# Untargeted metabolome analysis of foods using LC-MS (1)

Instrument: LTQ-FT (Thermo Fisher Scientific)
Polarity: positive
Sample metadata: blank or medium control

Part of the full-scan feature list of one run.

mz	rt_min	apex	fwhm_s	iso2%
481.992	5.08	2.4e3	97	-
450.222	5.08	2.3e3	31	-
564.720	5.08	2.3e3	24	-
480.167	5.08	2.2e3	11	-
127.331	5.08	2.1e3	41	-
613.829	5.14	3.9e3	15	-
172.169	5.24	5.1e3	13	-
613.818	5.24	2.2e3	13	-
172.169	5.28	4.3e3	22	-
392.287	5.32	2.5e3	34	-
172.169	5.35	3.4e3	41	-
249.206	5.43	2.6e3	32	-
518.586	5.43	2.4e3	95	-
287.221	5.43	2.1e3	22	-
227.982	5.47	2.7e3	42	-
325.210	5.47	2.6e3	22	-
249.206	5.53	3.4e3	25	-
392.287	5.64	3.1e3	11	-
552.424	5.64	2.2e3	25	-
690.500	5.71	2.2e3	19	-
227.983	5.75	4.3e3	17	-
750.985	5.75	2.4e3	100	-
690.525	5.82	2.3e3	15	-
613.801	5.82	2.3e3	13	-
287.221	5.89	2.8e3	37	-
1121.995	5.89	2.5e3	244	-
325.210	5.89	2.3e3	18	-
613.787	5.96	2.7e3	18	-
613.810	5.99	2.9e3	30	-
436.341	6.06	3.6e3	53	-
182.985	6.06	2.2e3	40	-
249.206	6.09	3.2e3	22	-
199.988	6.09	2.8e3	51	-
227.983	6.23	3.5e3	57	-
325.210	6.23	2.5e3	26	-
224.012	6.36	2.4e3	114	-
690.556	6.43	2.8e3	16	-
613.836	6.50	2.7e3	16	-
392.287	6.63	2.8e3	73	-
287.221	6.63	2.5e3	29	-
613.823	6.67	3.1e3	35	-
249.206	6.70	3.4e3	37	-
690.535	6.70	2.7e3	29	-
613.811	6.70	2.6e3	27	-
325.210	6.77	2.4e3	31	-
287.221	6.87	2.5e3	26	-
436.341	6.94	3.2e3	59	-
613.814	6.94	2.6e3	18	-
690.542	6.98	2.5e3	26	-
325.210	7.01	2.4e3	12	-
249.206	7.20	3.4e3	39	-
227.983	7.24	3.3e3	38	-
325.210	7.27	2.3e3	19	-
613.846	7.30	2.7e3	19	-
690.560	7.37	2.8e3	23	-
613.833	7.37	2.6e3	28	-
199.988	7.43	2.8e3	68	-
249.206	7.46	3.4e3	24	-
325.210	7.46	3.1e3	9	-
287.221	7.46	2.9e3	58	-
690.549	7.52	2.5e3	17	-
392.286	7.58	3.1e3	16	-
436.341	7.64	3.2e3	41	-
613.798	7.73	2.4e3	9	-
1221.988	7.82	2.2e3	129	-
613.810	7.88	2.6e3	15	-
613.813	8.01	2.2e3	13	-
436.342	8.10	3.0e3	53	-
613.801	8.10	2.5e3	19	-
690.517	8.10	2.1e3	8	-
325.210	8.24	2.2e3	46	-
279.159	8.24	2.1e3	27	-
287.221	8.30	2.5e3	21	-
199.988	8.33	3.4e3	38	-
392.287	8.36	2.6e3	44	-
224.012	8.53	2.3e3	119	-
199.987	8.56	4.5e3	6	-
227.982	8.56	4.0e3	48	-
274.006	8.56	2.2e3	8	-
242.035	8.56	2.1e3	12	-
249.206	8.59	3.6e3	134	-
690.538	8.59	2.7e3	66	-
613.822	8.63	2.8e3	30	-
690.548	8.66	2.4e3	28	-
199.988	8.73	3.2e3	36	-
279.159	8.87	2.5e3	24	-
394.610	8.87	2.2e3	12	-
436.341	8.90	3.3e3	77	-
325.210	9.03	2.2e3	16	-
279.159	9.07	2.4e3	14	-
392.287	9.10	2.7e3	67	-
613.832	9.13	2.3e3	32	-
690.561	9.23	2.6e3	40	-
325.210	9.30	2.3e3	10	-
690.548	9.40	2.4e3	23	-
519.210	9.44	5.7e3	379	-
287.221	9.50	2.4e3	13	-
392.287	9.61	2.2e3	8	-
690.520	9.68	2.2e3	15	-
613.791	9.79	2.4e3	7	-
199.988	9.94	2.7e3	43	-
227.983	10.02	4.3e3	28	-
436.342	10.02	3.0e3	40	-
249.206	10.08	3.2e3	37	-
552.438	10.08	2.2e3	13	-
690.535	10.12	2.9e3	67	-
613.811	10.12	2.7e3	54	-
224.012	10.16	2.2e3	24	-
613.801	10.34	2.2e3	16	-
413.266	10.49	5.1e3	23	-
271.188	10.52	2.9e3	17	-
287.221	10.59	2.3e3	32	-
690.536	10.88	2.5e3	37	-
613.813	10.88	2.3e3	16	-
172.169	10.88	2.1e3	35	-
436.341	10.92	3.2e3	28	-
249.206	10.96	3.0e3	41	-
690.548	11.03	2.5e3	18	-
325.210	11.31	2.3e3	61	-
613.805	11.38	2.4e3	39	-
199.988	11.38	2.4e3	21	-
436.341	11.46	2.7e3	21	-
690.514	11.46	2.2e3	23	-
392.287	11.53	2.6e3	134	-
325.210	11.76	2.3e3	37	-
227.983	11.88	3.9e3	14	-
199.988	11.88	3.6e3	11	-
199.987	11.88	3.3e3	20	-
227.981	11.88	3.0e3	16	-
287.221	12.03	2.3e3	69	-
613.792	12.07	2.2e3	16	-
227.983	12.07	2.2e3	9	-
392.287	12.10	2.8e3	25	-
436.342	12.10	2.8e3	39	-
287.221	12.22	2.6e3	16	-
325.210	12.34	2.5e3	36	-
279.159	12.37	2.4e3	69	-
613.824	12.44	2.2e3	41	-
199.988	12.48	4.1e3	14	-
613.802	12.60	2.4e3	11	-
436.341	12.60	2.3e3	18	-
436.341	12.90	3.1e3	19	-
325.210	13.21	2.4e3	35	-
436.342	13.29	2.7e3	16	-
214.002	13.48	4.5e3	7	-
283.263	13.48	2.2e3	9	-
613.801	13.51	3.6e3	11	-
450.504	13.51	2.9e3	141	-
394.594	13.51	2.5e3	11	-
559.446	13.55	3.4e3	109	-
519.585	13.55	2.7e3	613	-
481.776	13.55	2.5e3	82	-
749.419	13.55	2.2e3	90	-
224.012	13.59	4.8e3	29	-
481.132	13.59	4.7e3	907	-
610.565	13.59	4.6e3	985	-
518.835	13.59	3.9e3	728	-
483.720	13.59	3.8e3	633	-
518.461	13.59	3.8e3	1317	-
613.817	13.59	3.7e3	22	-
1348.912	13.59	3.4e3	56	-
1343.869	13.59	3.3e3	91	-
483.070	13.59	3.2e3	428	-
552.435	13.59	2.8e3	29	-
394.602	13.59	2.8e3	20	-
303.883	13.59	2.5e3	13	-
266.232	13.59	2.4e3	13	-
789.187	13.59	2.3e3	27	-
750.985	13.59	2.3e3	81	-
480.810	13.59	2.2e3	84	-
690.539	13.62	3.4e3	29	-
279.159	13.62	2.8e3	86	-
960.953	13.62	2.5e3	95	-
845.076	13.66	3.1e3	57	-
613.809	13.66	3.1e3	11	-
182.985	13.66	3.1e3	29	-
479.848	13.66	2.9e3	646	-
789.177	13.66	2.7e3	6	-
424.951	13.66	2.7e3	11	-
564.719	13.66	2.6e3	141	-
1381.041	13.70	2.3e3	24	-
249.206	13.73	3.9e3	225	-
1353.995	13.73	3.4e3	49	-
224.011	13.73	3.1e3	36	-
1129.406	13.73	2.5e3	74	-
1118.859	13.73	2.4e3	77	-
1109.598	13.73	2.2e3	57	-
436.342	13.77	3.4e3	38	-
182.984	13.77	2.8e3	27	-
190.028	13.92	2.3e3	40	-
613.789	13.96	2.2e3	18	-
690.511	13.96	2.1e3	14	-
287.221	14.00	2.4e3	31	-
690.530	14.07	2.7e3	43	-
613.800	14.11	2.2e3	9	-
552.430	14.18	2.1e3	34	-
325.210	14.22	2.7e3	14	-
392.287	14.30	3.3e3	152	-
613.803	14.49	2.6e3	20	-
266.232	14.52	2.3e3	50	-
